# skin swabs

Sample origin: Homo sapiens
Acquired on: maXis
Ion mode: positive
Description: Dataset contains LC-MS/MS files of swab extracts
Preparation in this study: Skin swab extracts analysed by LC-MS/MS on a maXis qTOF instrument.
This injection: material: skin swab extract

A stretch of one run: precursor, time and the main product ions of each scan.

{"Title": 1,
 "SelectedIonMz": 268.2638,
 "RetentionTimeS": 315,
 "mz_values": [80.9468, 98.9836, 135.0799, 170.0501, 211.1276, 211.2012, 226.2596, 228.2418, 234.8567, 245.0963, 268.2657],
 "intensity_values": [17, 36, 30, 42, 32, 34, 8, 15, 6, 37, 100]}

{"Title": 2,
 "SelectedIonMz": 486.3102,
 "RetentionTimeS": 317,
 "mz_values": [131.0674, 166.1063, 173.1265, 212.2411, 213.2408, 240.0443, 256.2653, 268.0377, 284.8943, 291.0468, 303.2390, 309.1503, 311.2368, 406.3567, 407.3431, 427.0952, 443.0372, 443.1144, 443.2844, 467.3247, 484.2690, 484.4497],
 "intensity_values": [16, 13, 18, 30, 22, 22, 13, 15, 13, 18, 15, 14, 15, 100, 31, 18, 14, 18, 17, 18, 13, 13]}

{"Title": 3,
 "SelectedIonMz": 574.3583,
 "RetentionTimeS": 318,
 "mz_values": [87.0641, 91.0585, 114.0981, 134.0942, 193.0500, 212.2390, 213.2427, 219.0500, 220.0219, 221.1439, 262.1715, 389.1339, 450.3664, 450.3936, 451.3802, 485.0366, 485.0842, 494.4033, 495.3994, 538.2524, 557.8105, 572.4045],
 "intensity_values": [11, 13, 12, 16, 21, 55, 11, 11, 15, 26, 14, 12, 13, 12, 16, 14, 11, 100, 39, 11, 13, 20]}

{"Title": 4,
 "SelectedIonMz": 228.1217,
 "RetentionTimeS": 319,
 "mz_values": [137.1346, 142.9654, 210.1145],
 "intensity_values": [76, 88, 100]}

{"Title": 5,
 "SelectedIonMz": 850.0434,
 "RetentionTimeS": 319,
 "mz_values": [101.0577, 177.1110, 227.9319, 229.1017, 329.1889, 377.7563, 387.1308, 431.9463, 437.1548, 437.2056, 482.1254, 484.7341, 509.2499, 515.3049, 531.7881, 546.1808, 675.9776, 782.3191, 808.0004, 809.0112, 841.1777, 850.0364],
 "intensity_values": [22, 17, 18, 18, 23, 19, 17, 33, 15, 16, 17, 18, 19, 19, 24, 17, 19, 16, 100, 45, 18, 55]}

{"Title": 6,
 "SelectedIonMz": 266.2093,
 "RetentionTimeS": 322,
 "mz_values": [115.0758, 145.0975, 157.0989, 171.1137, 177.0613, 180.0780, 237.1368, 249.1768, 249.2235, 251.2739],
 "intensity_values": [78, 60, 100, 44, 66, 45, 13, 47, 72, 82]}

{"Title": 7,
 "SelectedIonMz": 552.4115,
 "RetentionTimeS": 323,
 "mz_values": [133.0802, 165.0832, 176.1266, 177.1118, 226.2185, 270.2469, 271.2430, 314.2678, 315.2786, 358.2934, 359.2960, 370.2486, 402.3209, 403.3225, 446.3491, 447.3494, 448.3524, 457.2486, 490.3856, 491.3744, 534.3948, 552.4110],
 "intensity_values": [9, 6, 7, 6, 14, 11, 11, 65, 17, 100, 13, 11, 100, 16, 34, 14, 6, 6, 12, 13, 13, 68]}

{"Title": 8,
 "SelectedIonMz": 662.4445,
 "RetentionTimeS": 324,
 "mz_values": [161.0970, 173.0759, 187.1501, 197.1089, 219.0759, 221.1425, 257.1677, 261.1355, 279.0865, 305.1588, 336.1937, 360.3055, 361.2430, 362.1847, 402.3244, 490.3632, 538.2934, 642.4629, 643.4244, 644.4805, 660.4521, 662.4474],
 "intensity_values": [1, 1, 1, 1, 1, 1, 1, 2, 1, 2, 1, 1, 1, 1, 1, 1, 1, 1, 1, 1, 1, 100]}

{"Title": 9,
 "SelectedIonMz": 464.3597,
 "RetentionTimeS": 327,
 "mz_values": [95.0515, 215.1672, 216.8611, 223.1014, 226.2146, 227.2197, 234.1111, 291.1726, 321.1472, 325.2224, 337.1260, 351.0012, 356.1261, 358.1831, 377.1971, 418.1626, 422.1823, 433.3124, 446.3411, 448.1424, 462.3510, 464.3647],
 "intensity_values": [23, 12, 16, 15, 100, 66, 13, 12, 15, 16, 13, 25, 8, 19, 9, 12, 15, 9, 15, 10, 15, 81]}

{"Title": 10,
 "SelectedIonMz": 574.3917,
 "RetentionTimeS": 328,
 "mz_values": [85.0632, 127.1504, 147.1009, 177.1262, 193.0541, 226.1022, 226.2229, 287.1444, 302.0809, 341.1840, 367.2114, 370.1935, 402.7773, 465.1510, 482.3700, 499.2302, 504.7639, 540.4948, 554.3221, 559.3073, 572.3819, 574.3901],
 "intensity_values": [16, 15, 15, 14, 27, 15, 14, 20, 16, 12, 17, 13, 16, 16, 12, 14, 14, 17, 11, 15, 18, 100]}

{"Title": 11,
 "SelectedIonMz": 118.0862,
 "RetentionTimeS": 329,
 "mz_values": [118.0848],
 "intensity_values": [100]}

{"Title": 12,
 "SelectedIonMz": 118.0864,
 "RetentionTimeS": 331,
 "mz_values": [105.5214, 118.0862],
 "intensity_values": [10, 100]}

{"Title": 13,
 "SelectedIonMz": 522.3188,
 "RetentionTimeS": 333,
 "mz_values": [101.0622, 145.1213, 159.1128, 208.1042, 236.1243, 300.3616, 319.2243, 334.1725, 338.2262, 386.4732, 423.3365, 437.2355, 445.3080, 445.3574, 466.2750, 467.3201, 479.2723, 481.2908, 482.2980, 483.2996, 519.2203, 519.8311],
 "intensity_values": [15, 19, 14, 17, 16, 15, 14, 15, 14, 15, 16, 25, 20, 21, 13, 14, 14, 100, 54, 16, 14, 17]}

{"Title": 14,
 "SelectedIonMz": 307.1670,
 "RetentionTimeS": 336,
 "mz_values": [139.9566, 145.1009, 159.1082, 179.1080, 187.1491, 193.1969, 228.1122, 244.2017, 245.1828, 248.1734, 259.2173, 260.2146, 260.8922, 287.1986, 290.2255, 291.1968, 305.0748, 305.2393, 307.1649],
 "intensity_values": [5, 3, 7, 4, 6, 6, 5, 5, 6, 5, 4, 5, 8, 4, 4, 3, 5, 10, 100]}

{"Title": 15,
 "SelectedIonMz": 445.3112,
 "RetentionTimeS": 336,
 "mz_values": [85.0635, 158.1011, 259.1735, 297.2557, 338.1980, 344.1408, 355.2168, 369.1795, 379.1752, 386.0241, 404.2440, 406.3485, 413.3376, 419.9814, 423.2049, 425.2592, 429.3111, 436.1408, 443.2081, 443.2529, 443.3065, 445.3126],
 "intensity_values": [7, 16, 9, 6, 8, 6, 6, 11, 8, 8, 11, 9, 7, 9, 10, 11, 10, 6, 8, 12, 29, 100]}

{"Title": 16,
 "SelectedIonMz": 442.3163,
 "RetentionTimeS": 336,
 "mz_values": [124.0367, 133.0671, 133.0843, 151.0982, 177.1106, 199.1456, 221.1028, 233.2270, 273.2421, 275.2560, 318.2582, 321.2557, 325.1491, 341.2259, 351.0023, 378.1709, 380.1092, 385.2315, 421.3525, 423.3266, 440.3557, 442.3140],
 "intensity_values": [16, 12, 16, 14, 16, 12, 13, 12, 11, 11, 13, 13, 14, 12, 20, 18, 12, 11, 14, 35, 41, 100]}

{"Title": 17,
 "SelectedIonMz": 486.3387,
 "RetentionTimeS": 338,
 "mz_values": [91.0529, 115.0753, 161.1314, 199.1681, 215.2021, 226.0902, 259.0930, 281.1483, 282.1716, 300.2392, 346.6959, 357.1375, 359.1918, 382.7110, 443.2845, 453.1986, 467.3582, 469.3222, 475.2527, 475.3307, 484.3797, 486.3402],
 "intensity_values": [5, 6, 5, 4, 6, 4, 6, 5, 5, 6, 6, 7, 7, 5, 6, 5, 6, 8, 6, 4, 10, 100]}

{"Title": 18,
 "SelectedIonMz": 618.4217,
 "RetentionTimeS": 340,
 "mz_values": [89.0578, 133.0844, 146.0881, 177.1071, 191.0746, 198.0886, 279.6899, 286.9310, 331.9569, 334.1814, 344.1521, 377.2241, 398.2224, 407.2635, 435.2047, 471.2577, 558.3256, 588.3484, 589.4135, 615.4225, 616.4663, 618.4180],
 "intensity_values": [7, 6, 7, 6, 6, 7, 6, 6, 6, 6, 7, 5, 5, 5, 6, 5, 7, 5, 5, 5, 12, 100]}

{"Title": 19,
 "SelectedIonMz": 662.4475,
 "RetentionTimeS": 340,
 "mz_values": [124.9425, 131.0684, 173.0783, 177.1174, 213.1128, 221.1367, 226.1312, 239.1450, 265.1551, 271.1482, 283.2245, 301.2105, 331.3163, 357.2993, 371.2230, 502.2171, 555.0024, 571.2715, 604.4127, 637.9955, 643.4298, 662.4428],
 "intensity_values": [6, 4, 9, 8, 4, 4, 5, 7, 4, 4, 4, 4, 4, 4, 6, 4, 4, 4, 6, 4, 4, 100]}

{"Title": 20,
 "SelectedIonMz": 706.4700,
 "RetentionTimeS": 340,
 "mz_values": [117.0903, 133.0901, 149.0210, 219.1257, 228.0630, 229.2198, 281.1060, 330.1618, 381.8556, 393.2112, 429.9658, 525.2979, 541.8447, 620.8298, 687.3157, 696.4417, 703.3752, 703.4891, 703.9496, 704.2743, 704.5148, 706.4697],
 "intensity_values": [12, 8, 7, 8, 10, 9, 7, 8, 9, 9, 8, 11, 10, 14, 7, 7, 12, 7, 6, 13, 10, 100]}

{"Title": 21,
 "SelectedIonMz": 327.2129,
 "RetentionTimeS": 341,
 "mz_values": [157.0184, 267.1809, 268.2559, 269.0355, 277.2256, 279.1242, 286.2900, 295.1452, 310.1595, 311.1666, 317.2105, 325.1399, 325.2054],
 "intensity_values": [80, 96, 66, 86, 96, 100, 87, 92, 71, 57, 71, 65, 77]}

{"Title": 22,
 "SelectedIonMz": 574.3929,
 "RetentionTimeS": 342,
 "mz_values": [133.0603, 133.0815, 147.1039, 212.2397, 233.0680, 245.1723, 254.2446, 256.1100, 258.2770, 259.2823, 261.1346, 315.1952, 315.2768, 319.2223, 331.2275, 363.1958, 414.2274, 430.1147, 518.3535, 529.1575, 555.4075, 574.3890],
 "intensity_values": [6, 6, 7, 6, 7, 9, 7, 7, 41, 6, 7, 14, 6, 9, 10, 9, 9, 7, 8, 7, 7, 100]}

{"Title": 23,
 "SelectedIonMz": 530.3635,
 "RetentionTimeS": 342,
 "mz_values": [101.0579, 151.0843, 195.1192, 196.1237, 201.1520, 213.1539, 215.1242, 222.1454, 229.1833, 234.0723, 249.0563, 256.2340, 257.2212, 277.1568, 319.1725, 354.1518, 357.1731, 381.2797, 425.3499, 453.3342, 528.3397, 530.3617],
 "intensity_values": [14, 13, 11, 14, 15, 11, 11, 10, 10, 9, 11, 10, 11, 12, 14, 9, 13, 10, 11, 11, 18, 100]}

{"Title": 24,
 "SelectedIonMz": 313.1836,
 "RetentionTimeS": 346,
 "mz_values": [91.0549, 105.0361, 114.1340, 158.1402, 165.1294, 180.1458, 183.0980, 187.1142, 195.1225, 201.1651, 260.1465, 277.2244, 279.2684, 295.1619, 295.2289, 296.1832, 296.2327, 313.1821],
 "intensity_values": [12, 8, 9, 15, 13, 8, 8, 33, 10, 9, 16, 12, 7, 13, 26, 12, 17, 100]}

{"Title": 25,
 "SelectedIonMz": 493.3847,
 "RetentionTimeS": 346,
 "mz_values": [117.0904, 143.0842, 157.0491, 175.0221, 213.1111, 255.2411, 256.2292, 259.0761, 275.1274, 371.2771, 379.2518, 415.3058, 426.0883, 427.1429, 438.3488, 448.1501, 450.2939, 450.3599, 451.1662, 451.2216, 491.3130, 493.3793],
 "intensity_values": [57, 58, 40, 33, 39, 34, 34, 38, 37, 80, 40, 58, 42, 40, 43, 63, 34, 34, 85, 39, 52, 100]}

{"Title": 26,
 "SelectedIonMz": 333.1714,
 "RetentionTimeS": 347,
 "mz_values": [139.9861, 143.0893, 167.0893, 169.1062, 169.1869, 202.1692, 220.1408, 225.1580, 253.2164, 253.2663, 254.2128, 271.1995, 281.1844, 287.1920, 289.2205, 294.2361, 317.2206, 317.2552],
 "intensity_values": [7, 8, 8, 7, 7, 7, 7, 4, 100, 6, 12, 11, 6, 9, 6, 8, 9, 7]}

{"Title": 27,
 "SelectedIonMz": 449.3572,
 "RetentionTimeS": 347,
 "mz_values": [136.9728, 157.9733, 227.1760, 259.0853, 285.1481, 303.1644, 326.1775, 344.1829, 371.2771, 372.2823, 378.1588, 383.1285, 385.1182, 406.1322, 406.3525, 407.1245, 408.1665, 409.1602, 429.3263, 433.2953, 445.1762, 449.3506],
 "intensity_values": [13, 12, 11, 13, 10, 16, 24, 12, 100, 12, 10, 12, 12, 10, 32, 13, 13, 17, 13, 10, 13, 27]}

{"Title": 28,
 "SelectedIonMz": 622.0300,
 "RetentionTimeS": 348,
 "mz_values": [111.0452, 161.1131, 169.1980, 207.9907, 211.2125, 223.1287, 227.9204, 232.9173, 248.9116, 274.9291, 289.9519, 291.2052, 311.9511, 355.1364, 393.9692, 402.3382, 455.9843, 475.9888, 483.7037, 520.3060, 558.0203, 622.0284],
 "intensity_values": [5, 4, 6, 4, 4, 6, 6, 5, 5, 7, 5, 4, 5, 5, 4, 5, 9, 5, 5, 4, 6, 100]}

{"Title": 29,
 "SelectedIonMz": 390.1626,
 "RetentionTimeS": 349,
 "mz_values": [191.1299, 225.1500, 240.2319, 243.9974, 253.2076, 259.1675, 269.1754, 281.1884, 287.1817, 287.3456, 329.2011, 349.1344, 349.1759, 349.3626, 352.4018, 366.9661, 367.1449, 368.1455, 376.1908, 387.1509, 388.1048, 388.3372],
 "intensity_values": [27, 25, 42, 43, 16, 19, 72, 25, 38, 15, 33, 50, 15, 36, 4, 12, 100, 37, 18, 7, 15, 22]}

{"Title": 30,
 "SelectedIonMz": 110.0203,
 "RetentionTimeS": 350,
 "mz_values": [81.9384, 92.8987, 99.0147, 110.0213],
 "intensity_values": [44, 32, 33, 100]}
